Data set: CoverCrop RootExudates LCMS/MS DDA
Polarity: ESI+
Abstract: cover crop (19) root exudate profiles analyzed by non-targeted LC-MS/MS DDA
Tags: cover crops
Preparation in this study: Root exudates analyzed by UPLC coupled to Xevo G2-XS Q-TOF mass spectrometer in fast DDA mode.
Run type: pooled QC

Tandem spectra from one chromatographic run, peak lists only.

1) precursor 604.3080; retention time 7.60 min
1) (95.092 30)
2) (232.134 29)
3) (322.656 59)
4) (330.049 31)
5) (360.182 31)
6) (372.195 61)
7) (413.120 39)
8) (413.134 40)
9) (433.257 60)
10) (465.251 50)
11) (470.965 38)
12) (522.171 54)
13) (526.671 36)
14) (528.114 46)
15) (558.314 100)
16) (561.351 41)
17) (565.121 38)
18) (575.293 44)
19) (575.819 57)
20) (587.385 37)
21) (587.761 37)
22) (602.423 30)

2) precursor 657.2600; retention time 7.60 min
1) (236.136 73)
2) (245.160 54)
3) (262.131 87)
4) (313.146 59)
5) (353.340 63)
6) (376.193 44)
7) (424.187 59)
8) (485.180 57)
9) (486.217 44)
10) (513.206 48)
11) (538.377 57)
12) (541.212 57)
13) (553.234 71)
14) (553.285 46)
15) (554.221 46)
16) (558.237 54)
17) (598.331 44)
18) (602.972 100)
19) (623.839 67)
20) (627.681 52)
21) (628.370 46)
22) (640.262 98)

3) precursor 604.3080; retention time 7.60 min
1) (117.106 87)
2) (133.088 41)
3) (221.121 55)
4) (298.248 24)
5) (334.116 27)
6) (337.129 33)
7) (341.121 61)
8) (362.120 46)
9) (377.190 100)
10) (410.123 37)
11) (413.126 49)
12) (433.374 67)
13) (487.215 48)
14) (503.244 60)
15) (512.279 42)
16) (559.358 27)
17) (560.427 52)
18) (561.302 27)
19) (565.127 29)
20) (565.137 68)
21) (569.255 34)
22) (575.287 30)

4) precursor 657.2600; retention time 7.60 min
1) (139.044 5)
2) (171.090 5)
3) (191.125 10)
4) (280.121 7)
5) (389.160 6)
6) (399.190 6)
7) (405.132 10)
8) (429.180 6)
9) (455.736 7)
10) (467.201 16)
11) (474.201 7)
12) (490.961 6)
13) (530.524 6)
14) (541.316 6)
15) (554.242 6)
16) (593.180 6)
17) (607.183 5)
18) (626.280 7)
19) (627.292 6)
20) (639.233 5)
21) (640.281 7)
22) (657.267 100)

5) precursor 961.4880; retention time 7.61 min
1) (200.138 2)
2) (331.097 2)
3) (423.309 2)
4) (437.254 2)
5) (445.128 3)
6) (528.259 1)
7) (549.788 2)
8) (627.179 1)
9) (658.334 2)
10) (761.372 2)
11) (779.234 1)
12) (801.427 1)
13) (836.986 1)
14) (867.791 2)
15) (871.237 3)
16) (888.980 4)
17) (898.359 2)
18) (920.980 1)
19) (945.533 3)
20) (952.550 2)
21) (953.472 2)
22) (961.477 100)

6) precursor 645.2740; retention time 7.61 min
1) (131.090 45)
2) (271.087 38)
3) (351.204 41)
4) (357.172 43)
5) (368.176 32)
6) (395.201 44)
7) (446.243 47)
8) (449.330 65)
9) (472.302 59)
10) (482.225 36)
11) (482.245 31)
12) (484.267 45)
13) (517.248 37)
14) (542.214 38)
15) (565.497 41)
16) (572.290 41)
17) (591.355 33)
18) (604.326 40)
19) (612.832 40)
20) (616.317 37)
21) (617.284 58)
22) (617.305 100)

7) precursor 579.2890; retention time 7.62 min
1) (135.080 56)
2) (177.168 59)
3) (198.158 100)
4) (271.139 49)
5) (323.155 40)
6) (332.159 39)
7) (352.171 39)
8) (361.302 45)
9) (389.162 39)
10) (430.245 49)
11) (435.210 46)
12) (439.218 64)
13) (468.746 64)
14) (491.220 86)
15) (504.094 46)
16) (533.319 50)
17) (537.210 58)
18) (550.293 75)
19) (550.778 46)
20) (561.371 81)
21) (570.292 80)
22) (570.807 91)

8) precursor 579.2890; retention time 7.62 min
1) (100.054 33)
2) (130.067 34)
3) (133.083 38)
4) (220.110 58)
5) (242.208 40)
6) (296.337 52)
7) (322.277 54)
8) (333.269 38)
9) (349.723 60)
10) (390.201 35)
11) (453.289 41)
12) (459.274 37)
13) (490.731 55)
14) (519.743 38)
15) (520.230 54)
16) (539.285 63)
17) (550.284 100)
18) (550.307 39)
19) (553.307 34)
20) (562.312 59)
21) (570.808 37)
22) (571.315 52)

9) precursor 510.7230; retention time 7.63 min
1) (189.166 5)
2) (190.180 5)
3) (201.165 6)
4) (213.165 8)
5) (244.043 15)
6) (245.195 5)
7) (261.030 23)
8) (275.005 5)
9) (335.027 18)
10) (335.038 8)
11) (347.069 4)
12) (407.086 15)
13) (408.098 6)
14) (417.196 7)
15) (421.349 6)
16) (481.088 100)
17) (482.093 12)
18) (490.227 36)
19) (490.249 11)
20) (490.732 32)
21) (491.233 10)
22) (505.092 9)

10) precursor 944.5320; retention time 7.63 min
1) (141.017 7)
2) (178.173 5)
3) (313.258 5)
4) (325.102 5)
5) (339.103 5)
6) (421.350 10)
7) (422.354 33)
8) (423.356 16)
9) (439.359 42)
10) (440.362 100)
11) (441.367 81)
12) (442.369 43)
13) (458.383 6)
14) (597.387 7)
15) (598.378 11)
16) (598.403 6)
17) (599.384 19)
18) (600.388 25)
19) (601.407 6)
20) (617.389 9)
21) (797.460 5)
22) (798.477 12)

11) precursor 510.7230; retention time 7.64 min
1) (109.102 7)
2) (147.128 6)
3) (175.156 8)
4) (187.146 8)
5) (201.171 6)
6) (203.177 6)
7) (215.185 10)
8) (261.026 20)
9) (261.043 7)
10) (271.058 23)
11) (335.032 20)
12) (407.084 14)
13) (407.101 12)
14) (408.215 8)
15) (417.195 6)
16) (481.087 100)
17) (482.081 9)
18) (482.097 8)
19) (490.232 62)
20) (490.735 35)
21) (491.244 9)
22) (505.088 9)

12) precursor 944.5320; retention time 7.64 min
1) (421.350 11)
2) (422.345 17)
3) (422.365 14)
4) (423.355 18)
5) (439.358 42)
6) (440.361 100)
7) (441.367 70)
8) (442.368 36)
9) (443.380 7)
10) (458.382 7)
11) (597.376 6)
12) (597.396 6)
13) (598.393 18)
14) (599.370 6)
15) (599.397 14)
16) (600.394 25)
17) (601.393 6)
18) (616.392 8)
19) (617.402 6)
20) (636.418 6)
21) (798.449 6)
22) (798.477 6)
